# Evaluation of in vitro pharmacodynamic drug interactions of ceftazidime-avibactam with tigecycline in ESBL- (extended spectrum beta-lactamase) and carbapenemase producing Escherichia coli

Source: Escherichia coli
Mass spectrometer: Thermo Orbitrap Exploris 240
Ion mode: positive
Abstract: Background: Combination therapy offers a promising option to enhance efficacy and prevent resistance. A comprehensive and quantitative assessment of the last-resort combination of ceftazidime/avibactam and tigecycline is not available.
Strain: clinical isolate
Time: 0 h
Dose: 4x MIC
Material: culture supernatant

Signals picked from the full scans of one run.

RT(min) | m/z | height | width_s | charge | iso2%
3.77 | 548.3648 | 8.7e5 | 27 | - | -
3.77 | 261.1231 | 6.5e5 | 5 | - | -
3.77 | 560.3287 | 5.9e5 | 19 | - | -
3.78 | 491.2860 | 6.7e6 | 21 | 1 | -
3.78 | 723.3913 | 1.2e6 | 14 | 1 | -
3.78 | 342.2496 | 1.1e6 | 12 | - | -
3.78 | 665.3382 | 7.9e5 | 13 | - | -
3.78 | 69.0697 | 6.2e5 | 7 | - | -
3.78 | 556.3333 | 6.1e5 | 15 | - | -
3.80 | 461.2425 | 3.3e6 | 20 | - | -
3.80 | 86.0947 | 1.2e6 | 36 | - | -
3.80 | 352.1631 | 5.9e5 | 15 | - | -
3.81 | 231.1789 | 4.4e6 | 4 | - | -
3.81 | 385.2443 | 3.8e6 | 15 | - | -
3.84 | 493.2289 | 1.7e6 | 19 | - | -
3.84 | 221.1033 | 8.5e5 | 22 | - | -
3.84 | 259.1286 | 7.1e5 | 22 | - | -
3.86 | 627.4067 | 1.5e6 | 13 | 1 | -
3.86 | 225.1234 | 6.1e5 | 52 | - | -
3.87 | 221.0920 | 4.2e6 | 18 | 1 | -
3.87 | 271.1763 | 1.6e6 | 16 | - | -
3.87 | 229.2013 | 5.8e5 | 20 | - | -
3.89 | 332.3309 | 5.4e6 | 45 | 1 | -
3.89 | 342.2496 | 4.5e6 | 4 | - | -
3.89 | 304.2997 | 2.6e6 | 39 | 1 | -
3.89 | 386.2478 | 1.0e6 | 13 | - | -
3.89 | 613.4273 | 9.1e5 | 4 | - | -
3.89 | 430.2182 | 8.4e5 | 6 | - | -
3.90 | 426.2020 | 1.8e6 | 23 | - | -
3.92 | 160.1331 | 3.3e6 | 18 | 1 | -
3.92 | 548.2840 | 7.6e5 | 27 | - | -
3.94 | 133.1051 | 2.4e6 | 11 | - | -
3.94 | 542.3543 | 1.9e6 | 18 | 1 | -
3.94 | 87.0996 | 1.5e6 | 18 | - | -
3.94 | 532.3099 | 1.1e6 | 25 | - | -
3.94 | 779.5127 | 7.0e5 | 14 | 1 | -
3.94 | 257.1859 | 6.2e5 | 41 | - | -
3.95 | 120.0806 | 1.9e6 | 13 | - | -
3.95 | 639.4049 | 7.3e5 | 13 | - | -
3.97 | 131.1177 | 2.9e6 | 15 | - | -
4.01 | 511.3317 | 3.6e6 | 22 | - | -
4.01 | 454.2656 | 6.9e5 | 19 | - | -
4.03 | 229.2008 | 1.5e6 | 10 | - | -
4.04 | 348.1951 | 1.1e6 | 16 | - | -
4.04 | 229.1716 | 7.3e5 | 6 | - | -
4.06 | 213.1234 | 1.0e6 | 34 | - | -
4.07 | 70.0650 | 5.9e6 | 3 | - | -
4.07 | 442.2657 | 1.4e6 | 18 | - | -
4.09 | 738.4749 | 2.8e6 | 19 | 1 | 16
4.09 | 576.3414 | 1.4e6 | 14 | 1 | -
4.12 | 355.1497 | 2.6e6 | 23 | - | -
4.12 | 295.1761 | 2.5e6 | 28 | - | -
4.12 | 265.1453 | 6.9e5 | 13 | - | -
4.14 | 431.2291 | 6.3e5 | 10 | - | -
4.15 | 264.1457 | 3.8e6 | 12 | 1 | 12
4.15 | 339.1660 | 3.6e6 | 18 | - | -
4.15 | 751.5062 | 1.1e6 | 14 | 1 | -
4.15 | 392.1926 | 9.4e5 | 7 | - | -
4.15 | 435.1759 | 8.2e5 | 31 | - | -
4.15 | 229.1782 | 7.1e5 | 3 | - | -
4.15 | 416.2580 | 5.8e5 | 22 | - | -
4.17 | 225.1599 | 2.4e6 | 20 | - | -
4.17 | 311.1598 | 1.0e6 | 13 | - | -
4.18 | 327.2104 | 3.3e6 | 37 | - | -
4.18 | 265.1381 | 1.9e6 | 14 | - | -
4.18 | 591.3525 | 6.5e5 | 11 | - | -
4.20 | 229.1400 | 2.0e6 | 12 | - | -
4.20 | 244.1929 | 7.7e5 | 6 | - | -
4.20 | 340.1694 | 7.1e5 | 17 | - | -
4.21 | 635.4116 | 5.0e6 | 13 | 1 | -
4.21 | 229.1369 | 1.9e6 | 11 | - | -
4.21 | 596.3279 | 8.7e5 | 12 | - | -
4.23 | 229.1445 | 4.3e6 | 13 | 1 | -
4.23 | 229.1055 | 2.7e6 | 17 | - | -
4.23 | 432.1891 | 1.1e6 | 9 | - | -
4.23 | 583.3916 | 1.1e6 | 8 | 1 | -
4.23 | 270.1811 | 5.9e5 | 22 | - | -
4.24 | 60.0443 | 1.1e6 | 18 | - | -
4.24 | 416.2153 | 1.1e6 | 16 | - | -
4.24 | 267.1103 | 1.0e6 | 12 | - | -
4.26 | 74.0711 | 4.8e6 | 7 | - | -
4.26 | 120.0806 | 4.4e6 | 18 | - | -
4.26 | 229.2019 | 3.8e6 | 14 | - | -
4.26 | 583.2965 | 1.3e6 | 20 | 1 | -
4.26 | 213.1595 | 1.2e6 | 11 | - | -
4.26 | 669.3956 | 9.7e5 | 10 | - | -
4.26 | 554.3538 | 7.9e5 | 15 | 1 | -
4.26 | 663.3221 | 6.6e5 | 18 | - | -
4.27 | 530.3541 | 2.0e6 | 31 | - | -
4.27 | 543.3603 | 1.1e6 | 7 | - | -
4.27 | 467.2972 | 9.8e5 | 7 | - | -
4.29 | 539.3181 | 6.4e6 | 23 | 1 | 5
4.29 | 457.3016 | 3.2e6 | 24 | 1 | -
4.29 | 183.1490 | 2.1e6 | 25 | - | -
4.29 | 251.1365 | 2.0e6 | 12 | - | -
4.29 | 228.4164 | 1.4e6 | 25 | - | -
4.29 | 656.3648 | 1.0e6 | 14 | 1 | -
4.29 | 86.0948 | 9.3e5 | 17 | - | -
4.31 | 587.3864 | 1.6e6 | 8 | 1 | -
4.31 | 578.3211 | 1.0e6 | 28 | - | -
